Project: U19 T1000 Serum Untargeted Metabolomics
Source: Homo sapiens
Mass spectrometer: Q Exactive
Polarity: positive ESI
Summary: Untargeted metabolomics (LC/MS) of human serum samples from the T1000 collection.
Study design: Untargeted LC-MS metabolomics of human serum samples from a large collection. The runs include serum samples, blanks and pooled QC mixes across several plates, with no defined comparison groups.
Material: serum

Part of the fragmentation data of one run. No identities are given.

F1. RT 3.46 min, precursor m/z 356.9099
mz = 90.9768 220.9350 288.9222 111.8775 154.0791 151.0755 97.9310 90.9538 91.8921 76.9078 130.1502 95.0531 73.9884
I = 1.00 0.57 0.23 0.04 0.04 0.04 0.04 0.03 0.03 0.03 0.03 0.03 0.03

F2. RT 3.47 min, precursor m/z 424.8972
mz = 90.9768 220.9346 288.9225 199.8201 367.3615 326.0162
I = 1.00 0.64 0.25 0.06 0.06 0.06

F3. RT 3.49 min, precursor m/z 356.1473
mz = 90.9767 220.9348 356.1471 288.9225 297.3586 203.8422 169.8031 50.9381 97.8723 117.8599
I = 1.00 0.65 0.63 0.32 0.04 0.04 0.04 0.04 0.03 0.03

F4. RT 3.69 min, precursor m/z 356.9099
mz = 90.9767 220.9349 288.9224 247.2663 176.0585 231.7715 246.2903 91.8921 129.0969 134.0253 197.8247
I = 1.00 0.60 0.26 0.04 0.03 0.03 0.03 0.03 0.03 0.03 0.03

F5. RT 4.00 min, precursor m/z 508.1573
mz = 332.1236 172.1123 302.1130 221.0034 333.1269 62.9822 104.9925 288.1594 116.9926 303.1167 288.1343 173.1160 118.9719 178.9933
I = 1.00 0.97 0.54 0.33 0.17 0.15 0.13 0.11 0.11 0.09 0.08 0.06 0.05 0.03

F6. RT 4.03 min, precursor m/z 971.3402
mz = 332.1235 302.1130 333.1271 221.0038 62.9823 303.1168 288.1331 116.9925 944.0591 193.8963 943.7085 190.8892 534.2886 421.7958
I = 1.00 0.32 0.19 0.17 0.07 0.07 0.06 0.06 0.06 0.05 0.05 0.05 0.05 0.05

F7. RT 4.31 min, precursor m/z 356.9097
mz = 90.9767 220.9348 288.9221 91.8924 91.8900 210.0941 340.2483
I = 1.00 0.59 0.21 0.05 0.04 0.03 0.03

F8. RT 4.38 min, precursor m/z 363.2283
mz = 90.9767 170.0968 158.9643 188.1074 226.9517 167.0858 300.1592 80.9481 171.1002 289.2535 91.8919 89.1125 115.0170 133.1283
I = 1.00 0.44 0.38 0.25 0.16 0.15 0.13 0.08 0.08 0.04 0.04 0.04 0.04 0.04

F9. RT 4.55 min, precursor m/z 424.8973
mz = 90.9767 220.9350 288.9225 89.0598 316.9274 59.0498 134.0133 82.9451 328.3511
I = 1.00 0.51 0.36 0.06 0.05 0.05 0.05 0.05 0.05

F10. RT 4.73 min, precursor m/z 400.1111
mz = 332.1236 302.1129 333.1267 62.9822 288.1337 303.1158 91.8920 128.9538
I = 1.00 0.57 0.19 0.16 0.11 0.09 0.04 0.04

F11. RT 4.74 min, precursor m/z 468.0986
mz = 332.1235 302.1132 333.1274 62.9822 400.1113 303.1173 401.1141 288.1337 133.0863 460.3767 406.7541 197.9512 209.2487 107.0160
I = 1.00 0.43 0.22 0.14 0.08 0.06 0.06 0.06 0.05 0.04 0.04 0.04 0.04 0.04

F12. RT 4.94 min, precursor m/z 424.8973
mz = 90.9768 220.9348 288.9222 89.0599 91.8923 59.0497 247.2331 80.9481 198.0783 354.6765 364.7199 357.8455 91.8898 305.2350
I = 1.00 0.76 0.39 0.13 0.06 0.05 0.05 0.05 0.05 0.04 0.04 0.04 0.04 0.04

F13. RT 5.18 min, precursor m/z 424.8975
mz = 90.9768 220.9350 288.9220 91.8910 158.9646 80.9480 204.1719 325.1699 109.1283 269.2230 93.0314 89.0598
I = 1.00 0.63 0.35 0.07 0.04 0.04 0.04 0.04 0.04 0.03 0.03 0.03

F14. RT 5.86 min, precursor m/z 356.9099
mz = 90.9767 220.9348 288.9224 80.9482 113.1388 239.0574 311.9493 243.1825 239.2315
I = 1.00 0.58 0.24 0.04 0.04 0.04 0.03 0.03 0.03

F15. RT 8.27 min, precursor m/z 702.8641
mz = 226.9518 158.9643 90.9767 362.9258 294.9404 672.1099 686.3845
I = 1.00 0.64 0.63 0.14 0.04 0.03 0.03

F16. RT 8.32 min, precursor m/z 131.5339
mz = 88.0044 89.0021 97.0097 115.9644 98.0074 87.0042 117.9598 121.9665 62.9295 113.9640 111.0205 100.0141 78.9992 116.9722
I = 1.00 0.47 0.43 0.30 0.16 0.12 0.11 0.09 0.08 0.07 0.05 0.04 0.03 0.03

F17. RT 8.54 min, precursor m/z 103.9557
mz = 62.9295 58.0657 60.9582 60.0562 81.0146 58.9613 72.0094 84.9598 59.0690 75.1001 103.9558 80.0345 64.9276 75.0880
I = 1.00 0.72 0.23 0.19 0.11 0.09 0.07 0.06 0.06 0.06 0.05 0.05 0.05 0.05

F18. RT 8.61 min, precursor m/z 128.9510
mz = 87.0042 113.9640 77.9990 88.9527 96.0094 87.0554 86.0065 111.9685 84.0810 100.0245 105.0035
I = 1.00 0.48 0.14 0.14 0.10 0.09 0.06 0.05 0.04 0.04 0.03

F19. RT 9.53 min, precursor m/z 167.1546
mz = 84.9599 102.9705 167.1546 120.9811 143.9971 125.9866
I = 1.00 0.15 0.11 0.05 0.05 0.04
